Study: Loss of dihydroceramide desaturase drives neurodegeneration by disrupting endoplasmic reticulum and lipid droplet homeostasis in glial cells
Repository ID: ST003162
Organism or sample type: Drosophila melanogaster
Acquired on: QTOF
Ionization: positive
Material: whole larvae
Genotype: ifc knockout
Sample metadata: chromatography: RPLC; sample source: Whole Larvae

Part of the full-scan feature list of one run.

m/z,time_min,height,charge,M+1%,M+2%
528.313,6.08,2.4e3,-,-,-
605.333,6.08,1.7e3,1,46,-
639.411,6.08,1.5e3,1,54,-
133.101,6.09,7.5e3,-,-,-
104.062,6.09,1.7e3,-,-,-
111.086,6.09,1.6e3,-,-,-
625.396,6.10,3.3e3,1,43,-
153.092,6.10,1.9e3,-,-,-
467.279,6.10,1.4e3,1,39,-
351.181,6.11,1.7e3,-,-,-
611.356,6.11,1.3e3,1,47,-
214.919,6.15,2.6e3,-,-,-
473.345,6.17,3.0e3,1,28,-
451.363,6.18,4.3e3,1,26,-
548.344,6.21,1.4e3,-,-,-
453.228,6.23,2.4e3,-,-,-
508.457,6.28,1.5e3,1,33,-
445.293,6.28,1.4e3,-,-,-
407.337,6.29,8.2e3,1,24,-
494.441,6.31,1.7e3,-,-,-
583.325,6.31,1.3e3,1,38,-
526.314,6.37,1.7e3,1,36,-
113.080,6.37,1.5e3,-,-,-
510.356,6.37,1.4e3,1,47,-
93.038,6.39,1.4e3,-,-,-
89.060,6.40,1.3e3,-,-,-
450.415,6.41,6.5e3,1,29,8
401.266,6.41,3.1e3,1,30,-
616.822,6.41,1.8e3,-,-,-
343.147,6.41,1.7e3,-,-,-
464.431,6.42,6.8e3,1,30,-
407.347,6.42,2.3e3,-,-,-
195.123,6.42,2.1e3,-,-,-
436.400,6.42,1.7e3,1,31,-
355.242,6.48,2.1e3,-,-,-
413.310,6.49,3.2e3,1,26,-
434.288,6.51,5.6e3,1,27,10
450.261,6.51,2.1e3,1,36,-
420.405,6.52,4.6e3,1,28,-
406.389,6.52,8.1e3,-,-,-
392.373,6.53,2.9e3,1,26,-
151.097,6.54,2.2e3,-,-,-
407.392,6.55,2.8e3,1,25,-
357.240,6.55,2.3e3,-,-,-
377.337,6.56,2.1e3,-,-,-
590.337,6.60,2.9e3,1,34,-
107.071,6.63,1.8e3,-,-,-
597.333,6.65,2.0e3,1,33,-
313.214,6.66,1.8e3,-,-,-
531.274,6.70,2.8e3,1,36,-
632.394,6.71,3.3e3,1,53,-
548.301,6.71,2.4e3,1,39,-
618.379,6.71,3.1e3,1,45,-
526.431,6.77,1.5e3,-,-,-
223.064,6.80,2.3e3,-,-,-
428.374,6.80,2.1e3,-,-,-
207.033,6.80,1.3e3,-,-,-
463.131,6.81,7.6e3,1,41,30
480.157,6.81,3.3e3,1,50,32
297.083,6.81,2.3e3,-,-,-
501.086,6.81,1.6e3,1,46,36
485.112,6.82,2.8e3,-,-,-
371.101,6.82,2.6e3,-,-,-
445.120,6.82,2.1e3,-,-,-
281.051,6.82,1.4e3,-,-,-
609.437,6.86,1.7e3,2,69,-
587.425,6.91,2.1e3,2,58,-
482.405,6.96,1.4e3,-,-,-
565.412,6.99,3.2e3,2,67,-
376.285,7.01,1.4e3,-,-,-
116.072,7.05,1.4e3,-,-,-
543.398,7.07,4.7e3,2,50,-
439.213,7.10,2.3e3,-,-,-
113.080,7.10,1.4e3,-,-,-
522.329,7.14,1.3e3,-,-,-
521.385,7.15,5.4e3,2,54,-
1024.735,7.17,1.6e3,1,54,-
438.378,7.17,1.4e3,-,-,-
266.244,7.21,2.6e3,-,-,-
359.273,7.23,3.6e3,1,28,-
590.456,7.23,3.1e3,1,52,-
576.440,7.23,1.6e3,-,-,-
489.336,7.24,8.6e3,1,39,15
527.291,7.24,3.1e3,1,29,-
499.372,7.25,8.0e3,2,41,-
400.379,7.25,1.8e3,-,-,-
980.709,7.25,2.7e3,1,56,-
112.088,7.25,1.3e3,-,-,-
240.229,7.31,1.7e3,-,-,-
936.682,7.32,4.9e3,1,48,-
477.359,7.33,6.9e3,2,54,-
602.434,7.33,1.7e3,1,42,-
408.294,7.33,1.6e3,-,-,-
116.072,7.33,1.4e3,-,-,-
227.206,7.35,1.5e3,-,-,-
113.077,7.39,1.5e3,-,-,-
454.389,7.40,4.7e3,-,-,-
455.388,7.42,1.5e3,-,-,-
455.346,7.43,6.4e3,2,43,-
892.656,7.44,7.5e3,1,47,19
